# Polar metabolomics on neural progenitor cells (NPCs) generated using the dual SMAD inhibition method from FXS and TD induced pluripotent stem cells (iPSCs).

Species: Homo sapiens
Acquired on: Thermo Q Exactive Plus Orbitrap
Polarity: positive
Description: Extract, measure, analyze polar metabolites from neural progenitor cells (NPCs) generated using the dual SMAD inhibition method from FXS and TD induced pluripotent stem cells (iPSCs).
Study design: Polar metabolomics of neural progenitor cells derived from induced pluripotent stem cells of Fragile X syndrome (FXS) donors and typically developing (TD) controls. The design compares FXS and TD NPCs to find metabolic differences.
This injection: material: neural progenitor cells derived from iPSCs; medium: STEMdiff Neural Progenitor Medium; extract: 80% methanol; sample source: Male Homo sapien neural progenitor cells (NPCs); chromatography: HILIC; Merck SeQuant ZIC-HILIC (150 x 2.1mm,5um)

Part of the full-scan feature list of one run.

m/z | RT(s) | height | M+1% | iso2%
91.784 | 524 | 3.3e5 | - | -
443.134 | 524 | 2.1e5 | - | -
97.104 | 524 | 1.4e5 | - | -
469.657 | 525 | 5.1e5 | - | -
140.011 | 525 | 4.9e5 | - | -
71.073 | 525 | 1.6e5 | - | -
162.076 | 527 | 5.6e5 | - | -
480.653 | 527 | 4.0e5 | - | -
184.105 | 528 | 6.6e5 | - | -
286.591 | 528 | 4.3e5 | - | -
405.095 | 528 | 2.9e5 | - | -
116.034 | 528 | 2.7e5 | - | -
449.088 | 530 | 3.7e5 | - | -
184.055 | 531 | 6.7e5 | - | -
129.139 | 531 | 2.7e5 | - | -
173.021 | 532 | 3.0e5 | - | -
124.041 | 532 | 1.4e5 | - | -
378.069 | 534 | 2.0e5 | - | -
284.053 | 534 | 1.6e5 | - | -
169.134 | 534 | 1.2e5 | - | -
138.066 | 534 | 9.3e4 | - | -
336.140 | 535 | 3.8e5 | - | -
611.103 | 535 | 3.7e5 | - | -
358.122 | 535 | 3.4e5 | - | -
265.080 | 535 | 3.2e5 | - | -
228.037 | 535 | 2.0e5 | - | -
234.077 | 535 | 1.9e5 | - | -
146.118 | 535 | 1.0e5 | - | -
271.103 | 537 | 2.4e5 | - | -
292.103 | 537 | 1.7e5 | - | -
133.061 | 537 | 1.5e5 | - | -
285.119 | 537 | 1.5e5 | - | -
330.046 | 537 | 1.2e5 | - | -
439.073 | 537 | 9.9e4 | - | -
310.113 | 538 | 5.8e5 | - | -
450.018 | 538 | 2.8e5 | - | -
238.092 | 538 | 1.4e5 | - | -
491.032 | 538 | 1.3e5 | - | -
111.075 | 538 | 7.9e4 | - | -
511.097 | 540 | 2.9e5 | - | -
417.090 | 540 | 2.1e5 | - | -
239.106 | 540 | 2.0e5 | - | -
141.051 | 540 | 1.6e5 | - | -
97.992 | 540 | 1.4e5 | - | -
431.072 | 541 | 5.6e5 | - | -
340.028 | 541 | 4.1e5 | 17 | -
264.047 | 541 | 3.5e5 | - | -
455.075 | 541 | 1.7e5 | - | -
237.996 | 541 | 1.4e5 | - | -
134.081 | 541 | 1.1e5 | - | -
606.144 | 541 | 1.0e5 | - | -
179.049 | 541 | 7.9e4 | - | -
156.073 | 541 | 7.1e4 | - | -
108.056 | 541 | 5.7e4 | - | -
308.064 | 542 | 3.8e5 | - | -
245.061 | 542 | 2.9e5 | - | -
639.072 | 542 | 2.4e5 | - | -
470.144 | 542 | 2.2e5 | - | -
519.127 | 542 | 1.5e5 | - | -
249.999 | 542 | 1.3e5 | - | -
700.150 | 542 | 1.0e5 | - | -
345.140 | 542 | 1.0e5 | - | -
377.098 | 542 | 9.1e4 | - | -
165.068 | 542 | 9.1e4 | - | -
308.081 | 542 | 7.7e4 | - | -
116.053 | 542 | 6.8e4 | - | -
149.082 | 542 | 5.1e4 | - | -
445.061 | 544 | 6.1e5 | - | -
213.040 | 544 | 3.6e5 | - | -
483.045 | 544 | 2.4e5 | - | -
273.119 | 544 | 2.0e5 | - | -
634.114 | 544 | 1.8e5 | - | -
325.102 | 544 | 1.5e5 | - | -
136.048 | 544 | 1.5e5 | - | -
195.016 | 544 | 1.1e5 | - | -
312.002 | 544 | 9.6e4 | - | -
819.124 | 545 | 5.8e5 | 23 | -
616.045 | 545 | 3.7e5 | - | -
325.043 | 545 | 1.4e5 | - | -
275.039 | 545 | 1.3e5 | - | -
97.029 | 545 | 1.2e5 | - | -
398.232 | 545 | 9.9e4 | - | -
166.064 | 545 | 8.4e4 | - | -
148.087 | 545 | 8.0e4 | - | -
257.153 | 545 | 7.8e4 | - | -
544.457 | 545 | 7.0e4 | - | -
140.071 | 545 | 7.0e4 | - | -
172.072 | 547 | 6.3e5 | - | -
422.036 | 547 | 5.9e5 | 12 | -
83.061 | 547 | 5.1e5 | - | -
168.066 | 547 | 3.8e5 | - | -
96.045 | 547 | 3.4e5 | - | -
841.105 | 547 | 2.3e5 | - | -
625.116 | 547 | 1.9e5 | - | -
415.123 | 547 | 1.7e5 | - | -
124.041 | 547 | 1.5e5 | - | -
863.088 | 547 | 9.2e4 | - | -
404.023 | 547 | 7.6e4 | - | -
179.092 | 547 | 7.2e4 | - | -
168.123 | 547 | 5.7e4 | - | -
106.087 | 547 | 5.0e4 | - | -
105.034 | 547 | 4.3e4 | - | -
144.066 | 548 | 6.5e5 | 8 | -
126.055 | 548 | 3.0e5 | - | -
388.181 | 548 | 1.8e5 | - | -
653.147 | 548 | 1.7e5 | - | -
267.174 | 548 | 1.3e5 | - | -
527.111 | 548 | 1.2e5 | - | -
791.155 | 548 | 1.1e5 | - | -
94.046 | 548 | 1.0e5 | - | -
516.426 | 548 | 8.1e4 | - | -
303.177 | 548 | 7.3e4 | - | -
81.070 | 548 | 6.1e4 | - | -
300.084 | 548 | 5.6e4 | - | -
324.059 | 549 | 4.9e5 | - | -
282.118 | 549 | 4.8e5 | 18 | -
260.053 | 549 | 3.7e5 | - | -
120.066 | 549 | 3.4e5 | - | -
284.197 | 549 | 2.9e5 | - | -
615.154 | 549 | 2.3e5 | - | -
100.022 | 549 | 2.1e5 | - | -
208.100 | 549 | 1.4e5 | - | -
426.991 | 549 | 1.1e5 | - | -
171.005 | 549 | 1.1e5 | - | -
248.983 | 549 | 9.5e4 | - | -
646.043 | 549 | 7.8e4 | - | -
239.031 | 549 | 7.6e4 | - | -
340.267 | 549 | 7.1e4 | - | -
159.100 | 549 | 6.2e4 | - | -
209.154 | 549 | 4.2e4 | - | -
652.053 | 551 | 2.5e5 | - | -
262.103 | 551 | 2.4e5 | - | -
107.061 | 551 | 1.9e5 | - | -
210.061 | 551 | 8.3e4 | - | -
157.097 | 551 | 7.9e4 | - | -
376.053 | 551 | 7.7e4 | - | -
498.219 | 551 | 7.2e4 | - | -
304.114 | 551 | 5.1e4 | - | -
276.119 | 552 | 2.6e5 | - | -
101.108 | 552 | 2.1e5 | - | -
365.105 | 552 | 2.0e5 | - | -
214.969 | 552 | 1.7e5 | - | -
184.100 | 552 | 1.6e5 | - | -
250.051 | 552 | 1.3e5 | - | -
192.050 | 552 | 1.2e5 | - | -
304.100 | 552 | 1.1e5 | - | -
269.099 | 552 | 1.0e5 | - | -
561.197 | 552 | 8.6e4 | - | -
122.097 | 552 | 7.1e4 | - | -
82.066 | 552 | 5.5e4 | - | -
749.107 | 554 | 1.7e5 | - | -
255.009 | 554 | 1.2e5 | - | -
235.056 | 554 | 1.2e5 | - | -
499.116 | 554 | 9.7e4 | - | -
104.103 | 554 | 7.6e4 | - | -
546.028 | 554 | 6.9e4 | - | -
270.315 | 554 | 6.4e4 | - | -
560.471 | 554 | 5.8e4 | - | -
330.073 | 555 | 2.9e5 | - | -
185.990 | 555 | 2.7e5 | - | -
191.066 | 555 | 2.3e5 | - | -
204.134 | 555 | 2.1e5 | - | -
241.986 | 555 | 1.9e5 | - | -
275.171 | 555 | 1.1e5 | - | -
234.108 | 555 | 7.0e4 | - | -
146.165 | 557 | 6.6e5 | - | -
327.009 | 557 | 3.0e5 | - | -
205.035 | 557 | 2.8e5 | - | -
364.994 | 557 | 2.1e5 | - | -
347.074 | 557 | 2.0e5 | - | -
89.108 | 557 | 1.4e5 | - | -
129.139 | 557 | 1.2e5 | - | -
124.042 | 557 | 1.1e5 | - | -
385.059 | 557 | 1.0e5 | - | -
318.129 | 557 | 7.6e4 | - | -
104.118 | 557 | 6.2e4 | - | -
448.290 | 557 | 6.0e4 | - | -
93.045 | 557 | 4.6e4 | - | -
186.222 | 557 | 4.5e4 | - | -
220.004 | 558 | 5.7e5 | - | -
325.092 | 558 | 5.6e5 | - | -
120.966 | 558 | 2.5e5 | - | -
446.033 | 558 | 2.1e5 | - | -
187.071 | 558 | 2.0e5 | - | -
353.062 | 558 | 1.9e5 | - | -
488.003 | 558 | 1.6e5 | - | -
262.151 | 558 | 1.5e5 | - | -
347.167 | 558 | 1.5e5 | - | -
205.082 | 558 | 1.4e5 | - | -
142.019 | 558 | 1.2e5 | - | -
246.049 | 558 | 1.2e5 | - | -
468.029 | 558 | 1.2e5 | - | -
349.054 | 558 | 1.1e5 | - | -
137.046 | 558 | 7.1e4 | - | -
490.073 | 558 | 6.7e4 | - | -
284.171 | 558 | 5.7e4 | - | -
466.020 | 559 | 5.6e5 | - | -
446.046 | 559 | 5.0e5 | - | -
205.022 | 559 | 1.8e5 | - | -
587.052 | 559 | 1.6e5 | - | -
646.583 | 559 | 1.5e5 | - | -
588.048 | 559 | 1.2e5 | - | -
179.982 | 559 | 1.2e5 | - | -
181.097 | 559 | 5.7e4 | - | -
124.044 | 559 | 5.5e4 | - | -
706.102 | 561 | 4.6e5 | - | -
232.140 | 561 | 2.4e5 | - | -
353.114 | 561 | 2.3e5 | - | -
142.020 | 561 | 1.9e5 | - | -
142.031 | 561 | 1.5e5 | - | -
847.121 | 561 | 1.4e5 | - | -
647.564 | 561 | 1.3e5 | - | -
154.086 | 561 | 7.5e4 | - | -
362.211 | 561 | 7.2e4 | - | -
492.008 | 561 | 6.6e4 | - | -
129.055 | 561 | 6.5e4 | - | -
226.122 | 561 | 5.2e4 | - | -
730.047 | 562 | 2.6e5 | - | -
658.555 | 562 | 1.0e5 | - | -
544.010 | 562 | 9.1e4 | - | -
105.104 | 562 | 9.0e4 | - | -
428.275 | 562 | 8.5e4 | - | -
310.096 | 562 | 7.9e4 | - | -
284.042 | 562 | 6.5e4 | - | -
219.186 | 562 | 4.3e4 | - | -
589.029 | 564 | 6.8e5 | 13 | -
422.978 | 564 | 3.7e5 | - | -
299.970 | 564 | 3.2e5 | - | -
687.006 | 564 | 2.2e5 | - | -
143.024 | 564 | 1.6e5 | - | -
611.011 | 564 | 1.5e5 | - | -
532.187 | 564 | 1.2e5 | - | -
500.968 | 564 | 1.2e5 | - | -
168.042 | 564 | 6.7e4 | - | -
302.999 | 564 | 5.8e4 | - | -
197.128 | 564 | 5.3e4 | - | -
199.176 | 564 | 5.1e4 | - | -
251.165 | 564 | 4.5e4 | - | -
120.089 | 564 | 3.8e4 | - | -
567.969 | 565 | 1.5e5 | - | -
140.107 | 565 | 7.0e4 | - | -
137.065 | 565 | 5.7e4 | - | -
149.082 | 565 | 5.5e4 | - | -
233.059 | 565 | 5.3e4 | - | -
199.169 | 565 | 5.3e4 | - | -
267.159 | 565 | 4.7e4 | - | -
389.345 | 565 | 3.9e4 | - | -
138.055 | 567 | 4.7e5 | - | -
235.092 | 567 | 1.8e5 | - | -
643.964 | 567 | 1.1e5 | - | -
176.055 | 567 | 7.2e4 | - | -
205.004 | 567 | 6.3e4 | - | -
293.098 | 567 | 4.9e4 | - | -
170.129 | 567 | 4.8e4 | - | -
140.071 | 567 | 4.6e4 | - | -
185.117 | 567 | 3.9e4 | - | -
379.936 | 568 | 4.4e5 | - | -
524.927 | 568 | 1.9e5 | - | -
457.926 | 568 | 1.2e5 | - | -
642.878 | 568 | 1.2e5 | - | -
562.912 | 568 | 1.0e5 | - | -
740.855 | 568 | 9.8e4 | - | -
783.897 | 568 | 9.2e4 | - | -
97.029 | 568 | 8.5e4 | - | -
400.976 | 568 | 8.1e4 | - | -
357.934 | 569 | 3.0e5 | - | -
300.983 | 569 | 1.7e5 | - | -
221.077 | 569 | 1.5e5 | - | -
217.082 | 569 | 9.9e4 | - | -
145.019 | 569 | 8.3e4 | - | -
196.961 | 569 | 7.7e4 | - | -
722.843 | 569 | 7.6e4 | - | -
377.229 | 569 | 5.7e4 | - | -
259.957 | 569 | 4.7e4 | - | -
81.070 | 569 | 3.9e4 | - | -
140.011 | 571 | 4.5e5 | - | -
481.885 | 571 | 3.9e5 | - | -
263.124 | 571 | 3.5e5 | - | -
599.836 | 571 | 3.0e5 | - | -
311.164 | 571 | 1.6e5 | 26 | -
288.084 | 571 | 1.3e5 | - | -
679.801 | 571 | 9.6e4 | - | -
402.056 | 571 | 9.4e4 | - | -
636.759 | 571 | 9.3e4 | - | -
400.900 | 571 | 9.0e4 | - | -
701.784 | 571 | 8.1e4 | - | -
238.180 | 571 | 7.1e4 | - | -
194.154 | 571 | 6.8e4 | - | -
176.962 | 571 | 6.6e4 | - | -
240.054 | 571 | 6.6e4 | - | -
501.859 | 571 | 6.5e4 | - | -
211.133 | 571 | 5.9e4 | - | -
164.082 | 571 | 4.6e4 | - | -
433.887 | 572 | 3.7e5 | - | -
414.884 | 572 | 3.3e5 | - | -
519.870 | 572 | 1.9e5 | - | -
556.793 | 572 | 1.8e5 | - | -
353.920 | 572 | 1.1e5 | - | -
653.786 | 572 | 9.7e4 | - | -
145.050 | 572 | 6.9e4 | - | -
239.069 | 572 | 6.3e4 | - | -
359.931 | 572 | 5.8e4 | - | -
111.044 | 572 | 4.5e4 | - | -
310.087 | 574 | 1.9e5 | - | -
109.029 | 574 | 1.5e5 | - | -
573.820 | 574 | 1.3e5 | - | -
658.741 | 574 | 1.2e5 | - | -
305.109 | 574 | 7.8e4 | - | -
395.877 | 574 | 7.7e4 | - | -
155.082 | 574 | 7.5e4 | - | -
454.816 | 574 | 6.9e4 | - | -
503.867 | 574 | 4.8e4 | - | -
172.146 | 574 | 4.8e4 | - | -
181.122 | 574 | 4.0e4 | - | -
209.059 | 575 | 3.6e5 | - | -
248.076 | 575 | 3.2e5 | - | -
106.050 | 575 | 2.8e5 | - | -
248.087 | 575 | 1.8e5 | - | -
146.980 | 575 | 1.6e5 | - | -
178.071 | 575 | 9.8e4 | - | -
70.066 | 575 | 6.4e4 | - | -
493.854 | 575 | 5.2e4 | - | -
188.092 | 575 | 3.8e4 | - | -
290.146 | 577 | 2.1e5 | - | -
476.827 | 577 | 1.6e5 | - | -
256.048 | 577 | 1.5e5 | - | -
461.919 | 577 | 1.5e5 | - | -
220.118 | 577 | 1.3e5 | - | -
578.775 | 577 | 1.1e5 | - | -
654.770 | 577 | 1.1e5 | - | -
357.056 | 577 | 6.6e4 | - | -
205.086 | 577 | 5.5e4 | - | -
151.087 | 577 | 5.3e4 | - | -
319.161 | 577 | 5.1e4 | - | -
183.149 | 577 | 5.0e4 | - | -
99.044 | 577 | 4.9e4 | - | -
638.928 | 578 | 2.2e5 | - | -
460.824 | 578 | 1.3e5 | - | -
175.098 | 578 | 5.2e4 | - | -
190.050 | 578 | 5.1e4 | - | -
112.112 | 578 | 4.2e4 | - | -
201.123 | 578 | 3.7e4 | - | -
134.027 | 579 | 4.9e5 | - | -
267.064 | 579 | 3.3e5 | - | -
320.021 | 579 | 2.1e5 | - | -
262.139 | 579 | 1.8e5 | - | -
235.075 | 579 | 1.2e5 | - | -
224.073 | 579 | 1.1e5 | - | -
280.990 | 579 | 9.0e4 | - | -
378.966 | 579 | 8.0e4 | - | -
681.970 | 579 | 6.3e4 | - | -
261.030 | 579 | 6.2e4 | - | -
660.909 | 579 | 5.3e4 | - | -
245.057 | 581 | 6.7e5 | 7 | -
278.994 | 581 | 2.2e5 | - | -
376.971 | 581 | 1.5e5 | - | -
385.127 | 581 | 9.3e4 | - | -
304.161 | 581 | 9.1e4 | - | -
171.005 | 581 | 8.7e4 | - | -
498.809 | 581 | 8.0e4 | - | -
341.054 | 581 | 7.8e4 | - | -
474.948 | 581 | 5.3e4 | - | -
90.018 | 581 | 5.2e4 | - | -
223.084 | 582 | 7.6e4 | - | -
138.091 | 582 | 3.8e4 | - | -
389.132 | 584 | 4.7e5 | 14 | -
256.928 | 584 | 3.4e5 | - | -
243.026 | 584 | 2.4e5 | - | -
358.876 | 584 | 2.4e5 | - | -
261.037 | 584 | 1.1e5 | - | -
456.840 | 584 | 8.4e4 | - | -
322.016 | 584 | 8.3e4 | - | -
684.978 | 584 | 7.3e4 | - | -
401.918 | 584 | 7.1e4 | - | -
160.043 | 584 | 6.0e4 | - | -
451.167 | 584 | 5.4e4 | - | -
282.100 | 584 | 4.9e4 | - | -
157.170 | 584 | 3.9e4 | - | -
97.065 | 584 | 3.6e4 | - | -
112.051 | 585 | 5.4e5 | - | -
346.041 | 585 | 3.8e5 | - | -
292.103 | 585 | 2.0e5 | - | -
469.049 | 585 | 2.0e5 | - | -
396.861 | 585 | 1.3e5 | - | -
283.019 | 585 | 1.2e5 | - | -
588.087 | 585 | 1.1e5 | - | -
436.866 | 585 | 8.9e4 | - | -
206.055 | 585 | 6.9e4 | - | -
210.149 | 585 | 6.1e4 | - | -
211.133 | 585 | 5.1e4 | - | -
212.085 | 585 | 5.0e4 | - | -
362.211 | 585 | 4.6e4 | - | -
273.189 | 585 | 4.6e4 | - | -
148.087 | 585 | 4.5e4 | - | -
171.138 | 585 | 4.0e4 | - | -
237.016 | 586 | 8.9e4 | - | -
132.115 | 586 | 7.9e4 | - | -
507.035 | 586 | 7.6e4 | - | -
430.862 | 586 | 7.5e4 | - | -
236.149 | 586 | 4.9e4 | - | -
